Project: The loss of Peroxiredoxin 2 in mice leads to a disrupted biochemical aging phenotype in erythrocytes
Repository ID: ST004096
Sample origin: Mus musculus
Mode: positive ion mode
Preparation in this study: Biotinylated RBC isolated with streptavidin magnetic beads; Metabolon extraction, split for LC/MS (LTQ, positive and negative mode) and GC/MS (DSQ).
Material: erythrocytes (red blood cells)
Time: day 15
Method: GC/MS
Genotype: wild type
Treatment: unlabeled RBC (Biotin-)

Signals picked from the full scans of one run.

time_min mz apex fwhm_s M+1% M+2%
3.49 85.1 3.5e5 3 - -
3.50 59.1 5.2e6 1 9 4
3.50 173.0 1.4e6 2 - -
3.50 99.3 9.9e5 1 - -
3.50 116.1 5.9e5 1 - -
3.50 172.2 5.6e5 2 - -
3.50 87.1 5.0e5 1 - -
3.50 79.6 3.8e5 1 - -
3.50 158.2 3.4e5 1 21 11
3.51 112.2 5.5e5 2 - -
3.51 56.1 1.4e7 1 4 -
3.51 71.1 5.9e6 1 - -
3.51 113.1 4.8e6 1 - -
3.51 70.1 2.1e6 1 - -
3.51 54.1 8.5e5 1 - -
3.51 112.0 5.0e5 2 - -
3.53 163.1 1.7e6 1 14 16
3.54 171.1 4.7e6 1 20 -
3.54 170.2 4.1e5 2 - -
3.55 64.1 4.5e5 1 - -
3.55 78.0 3.4e5 1 - -
3.55 142.1 1.8e6 1 - -
3.55 156.1 4.6e5 2 - -
3.56 144.1 7.1e7 1 13 4
3.56 158.1 2.2e7 1 14 4
3.56 100.1 4.1e6 1 - -
3.56 143.1 3.2e6 1 - -
3.56 56.1 1.8e6 1 - -
3.56 114.1 1.5e6 1 - -
3.56 98.1 1.5e6 1 - -
3.56 101.1 1.0e6 1 - -
3.56 156.9 9.4e5 2 - -
3.56 128.1 9.0e5 1 - -
3.56 173.2 7.1e5 2 - -
3.56 116.1 5.5e5 1 - -
3.56 130.1 4.4e5 1 - -
3.56 115.1 4.4e5 1 - -
3.56 54.1 3.7e5 1 - -
3.56 73.0 8.1e7 1 7 3
3.56 59.1 9.9e6 1 9 3
3.56 70.1 4.5e6 1 - -
3.56 102.1 4.5e6 1 10 4
3.56 58.1 2.2e6 1 - -
3.56 86.1 2.1e6 1 - -
3.56 157.2 2.1e6 1 - -
3.56 57.1 1.9e6 1 - -
3.56 71.1 1.6e6 1 - -
3.56 55.1 1.2e6 1 - -
3.56 84.1 1.1e6 1 - -
3.56 64.6 9.6e5 1 - -
3.56 69.1 8.3e5 1 - -
3.56 141.1 5.4e5 1 - -
3.56 85.2 4.9e5 1 - -
3.56 155.4 4.7e5 1 - -
3.64 75.0 7.6e5 5 - -
3.66 87.1 3.8e6 1 6 -
3.66 72.0 4.5e6 1 - -
3.66 58.1 2.6e6 1 - -
3.66 74.1 7.0e5 2 - -
3.66 55.0 4.1e5 1 - -
3.66 71.1 3.9e5 2 - -
3.66 57.2 3.4e5 1 - -
3.67 73.0 6.4e6 2 - -
3.67 130.1 4.2e6 1 16 5
3.67 158.1 8.4e5 1 17 3
3.67 59.1 5.9e5 1 - -
3.67 129.2 4.9e5 1 - -
3.67 116.1 3.5e5 1 - -
3.70 281.1 2.3e6 1 21 20
3.70 86.1 1.3e7 1 7 -
3.70 58.1 1.6e6 1 - -
3.70 85.1 9.9e5 1 - -
3.70 56.1 5.3e5 1 - -
3.70 57.1 4.4e5 1 - -
3.70 70.0 3.4e5 1 - -
3.71 221.2 6.0e6 2 - -
3.72 73.0 9.9e6 1 8 -
3.72 221.1 9.2e6 1 23 11
3.72 263.2 1.2e6 1 29 -
3.72 205.0 9.2e5 1 - -
3.72 175.1 6.7e5 1 22 12
3.72 133.0 6.4e5 1 16 12
3.72 220.0 5.7e5 1 - -
3.72 219.4 4.6e5 1 - -
3.72 189.1 4.4e5 1 - -
3.72 191.1 4.2e5 1 - -
3.88 115.1 2.3e6 2 7 -
3.88 100.1 6.6e5 2 13 8
3.89 58.1 1.7e7 1 4 -
3.89 86.1 6.8e6 1 7 1
3.89 72.1 4.7e6 1 - -
3.89 183.1 2.6e6 1 10 1
3.89 56.1 2.6e6 1 - -
3.89 126.0 2.6e6 1 7 2
3.89 69.0 2.5e6 1 - -
3.89 57.1 1.5e6 1 - -
3.89 85.1 1.4e6 1 - -
3.89 198.1 1.1e6 1 13 1
3.89 169.1 9.5e5 1 18 -
3.89 70.1 7.5e5 1 - -
3.89 84.1 4.0e5 2 - -
3.89 182.4 3.8e5 2 - -
3.89 78.0 9.0e5 1 8 -
3.89 71.2 6.5e5 1 - -
3.89 125.2 4.3e5 2 - -
3.90 68.2 3.5e5 1 - -
3.90 281.1 4.7e5 1 - -
3.90 105.1 4.3e5 1 - -
3.96 75.0 1.3e6 2 - -
3.96 129.1 7.0e5 1 16 18
3.96 157.2 4.9e5 2 12 -
4.03 72.1 3.3e6 1 - -
4.03 86.1 9.7e5 1 - -
4.03 126.1 9.6e5 1 11 -
4.03 58.1 8.5e5 2 - -
4.03 71.3 5.8e5 1 - -
4.03 56.1 5.8e5 1 - -
4.08 262.1 4.4e6 1 23 14
4.08 168.0 7.3e5 1 15 -
4.08 76.1 3.9e5 2 - -
4.08 71.3 3.6e5 1 - -
4.09 73.0 2.5e7 1 8 5
4.09 147.1 1.9e7 1 17 9
4.09 174.1 3.8e6 1 19 10
4.09 151.1 3.7e6 1 13 6
4.09 77.0 3.0e6 1 7 4
4.09 266.1 1.8e6 1 28 15
4.09 100.0 1.8e6 1 14 9
4.09 131.1 1.5e6 1 - -
4.09 146.3 1.3e6 2 - -
4.09 72.0 1.3e6 1 - -
4.09 221.1 1.2e6 1 22 13
4.09 145.6 7.6e5 2 - -
4.09 133.1 6.7e5 1 17 -
4.09 158.0 6.0e5 1 - -
4.09 150.1 6.0e5 1 - -
4.09 59.1 6.0e5 1 8 13
4.09 145.0 5.8e5 1 - -
4.09 132.0 5.1e5 1 - -
4.09 173.0 5.0e5 2 - -
4.09 117.1 4.4e5 1 - -
4.09 224.0 4.2e5 1 24 7
4.09 71.0 4.1e5 1 - -
4.09 189.1 3.8e5 1 - -
4.09 135.1 3.7e5 1 - -
4.09 115.0 3.5e5 1 - -
4.09 173.4 3.5e5 2 - -
4.09 86.1 3.5e5 1 - -
4.09 168.2 4.2e5 2 - -
4.16 207.1 1.5e6 1 19 14
4.22 86.1 9.8e5 1 9 2
4.31 206.6 3.8e5 2 - -
4.32 207.1 1.0e6 2 - -
4.34 174.1 1.1e6 1 - -
4.34 130.1 7.7e5 1 - -
4.37 73.0 3.2e7 1 9 10
4.37 147.1 2.5e7 1 17 8
4.37 117.0 2.1e7 1 9 5
4.37 191.2 4.5e6 1 23 8
4.37 190.1 3.9e6 1 - -
4.37 66.0 3.0e6 1 - -
4.37 133.1 1.8e6 1 14 7
4.37 72.0 1.7e6 1 - -
4.37 59.1 1.3e6 1 - -
4.37 145.9 1.3e6 1 - -
4.37 219.1 1.1e6 1 12 8
4.37 131.1 1.0e6 1 - -
4.37 88.1 9.5e5 1 - -
4.37 145.3 8.2e5 2 - -
4.37 58.1 7.5e5 1 - -
4.37 71.1 5.5e5 1 - -
4.37 61.1 4.8e5 1 10 8
4.37 66.9 4.1e5 1 - -
4.37 52.1 4.1e5 1 - -
4.37 87.1 4.0e5 1 - -
4.37 189.1 3.9e5 2 - -
4.37 101.1 3.8e5 2 - -
4.37 102.1 3.8e5 1 - -
4.37 116.2 8.9e5 2 - -
4.37 55.1 6.2e5 1 - -
4.37 115.1 5.4e5 1 - -
4.43 221.1 8.5e5 1 22 11
4.47 73.0 1.3e7 1 8 6
4.47 147.1 2.9e6 2 19 7
4.47 192.1 2.3e6 1 15 6
4.47 72.1 1.6e6 1 - -
4.47 77.1 1.4e6 2 8 3
4.47 188.1 6.0e5 2 - -
4.47 272.1 5.7e5 2 16 10
4.47 242.1 5.1e5 1 18 13
4.47 146.3 4.2e5 1 - -
4.47 56.1 3.4e5 2 - -
4.47 103.0 2.5e6 1 13 6
4.47 100.1 3.9e5 1 - -
4.61 147.1 1.6e6 1 13 10
4.70 143.1 2.5e6 1 - -
4.70 188.1 5.8e5 1 - -
4.70 144.2 5.0e5 1 - -
4.70 59.1 3.5e5 1 - -
4.70 75.0 8.8e5 1 - -
